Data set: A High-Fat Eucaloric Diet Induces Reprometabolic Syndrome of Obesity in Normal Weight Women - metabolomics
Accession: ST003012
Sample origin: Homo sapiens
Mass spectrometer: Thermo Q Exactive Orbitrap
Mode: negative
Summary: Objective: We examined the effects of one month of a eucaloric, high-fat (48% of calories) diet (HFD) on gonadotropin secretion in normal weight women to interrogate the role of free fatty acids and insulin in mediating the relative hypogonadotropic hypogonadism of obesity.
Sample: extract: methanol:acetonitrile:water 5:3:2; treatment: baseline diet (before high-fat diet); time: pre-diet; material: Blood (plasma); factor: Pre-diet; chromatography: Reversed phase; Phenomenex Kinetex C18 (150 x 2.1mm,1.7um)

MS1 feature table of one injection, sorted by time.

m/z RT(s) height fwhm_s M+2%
246.086 31 1.4e5 2 -
105.073 31 1.4e5 1 -
257.022 31 1.4e5 3 -
111.007 31 3.3e5 3 -
486.061 31 2.7e5 3 -
661.065 31 2.5e5 3 108
173.056 31 2.4e5 5 -
176.992 31 2.3e5 5 -
194.927 31 1.8e5 1 -
155.045 31 1.6e5 5 -
563.116 31 1.5e5 3 -
98.963 31 1.4e5 3 -
189.087 31 1.4e5 3 -
337.021 31 1.4e5 4 -
97.958 31 1.2e5 3 -
170.069 31 1.2e5 3 -
311.037 31 1.1e5 2 -
255.048 31 1.1e5 2 -
224.065 31 1.1e5 2 -
141.066 31 4.1e5 3 -
117.018 31 4.0e5 3 -
105.018 31 3.2e5 4 -
411.020 31 2.1e5 2 -
207.014 31 1.6e5 3 -
217.029 31 1.5e5 4 -
247.057 31 1.4e5 4 -
283.043 31 1.3e5 3 -
111.928 31 1.2e5 2 -
102.018 32 3.1e5 7 -
107.029 32 2.7e5 2 -
378.019 32 2.6e5 2 -
172.829 32 2.6e5 2 -
180.498 32 2.4e5 6 -
495.548 32 1.8e5 1 -
741.067 32 1.7e5 1 -
545.106 32 1.6e5 4 -
719.095 32 1.5e5 2 -
256.991 32 1.5e5 3 -
229.083 32 1.5e5 4 -
263.010 32 1.4e5 3 -
462.069 32 1.2e5 3 -
163.024 32 1.0e5 2 -
757.045 32 2.1e5 2 -
131.001 32 1.5e5 5 -
138.030 32 1.4e5 4 -
444.981 33 3.8e5 2 -
351.013 33 3.3e5 6 -
226.976 33 2.4e5 6 -
170.832 33 2.4e5 3 -
88.987 33 2.2e5 5 -
446.976 33 2.0e5 2 -
176.935 33 1.8e5 3 -
168.836 33 1.6e5 2 -
772.011 33 1.5e5 2 -
368.985 33 1.5e5 3 -
98.973 33 1.5e5 5 -
193.035 33 1.4e5 4 -
357.994 33 1.1e5 4 -
786.975 33 1.1e5 4 -
386.989 33 1.0e5 2 -
692.007 33 9.8e4 2 -
524.985 33 9.1e4 2 -
386.977 33 7.9e4 3 -
335.036 33 5.3e4 2 -
300.005 33 4.1e5 3 -
206.869 33 3.6e5 2 -
194.946 33 3.6e5 2 -
340.001 33 3.0e5 3 -
148.863 33 3.0e5 3 -
208.867 33 2.5e5 2 -
479.946 33 2.2e5 3 -
200.973 33 2.1e5 3 -
174.946 33 2.0e5 3 -
152.046 33 1.8e5 7 -
147.048 33 1.7e5 3 -
445.979 33 1.4e5 3 -
156.983 33 1.4e5 5 -
395.967 33 1.3e5 2 -
710.010 33 1.2e5 3 -
123.019 33 1.1e5 6 -
539.949 33 1.0e5 3 -
458.997 33 7.3e4 2 -
182.861 33 5.4e4 2 -
115.002 33 5.1e4 2 -
487.975 33 1.1e5 3 -
208.934 33 8.8e4 2 -
185.950 34 2.3e5 3 -
227.984 34 2.1e5 4 -
74.939 34 1.8e5 3 -
161.841 34 1.7e5 3 -
209.030 34 1.5e5 4 -
159.844 34 1.5e5 3 -
463.988 34 1.5e5 2 -
174.860 34 8.9e4 3 -
307.974 34 7.1e4 2 -
110.916 34 6.9e4 1 -
201.965 34 5.6e4 2 -
377.957 34 3.9e5 3 -
123.948 34 3.9e5 2 -
274.105 34 3.8e5 3 -
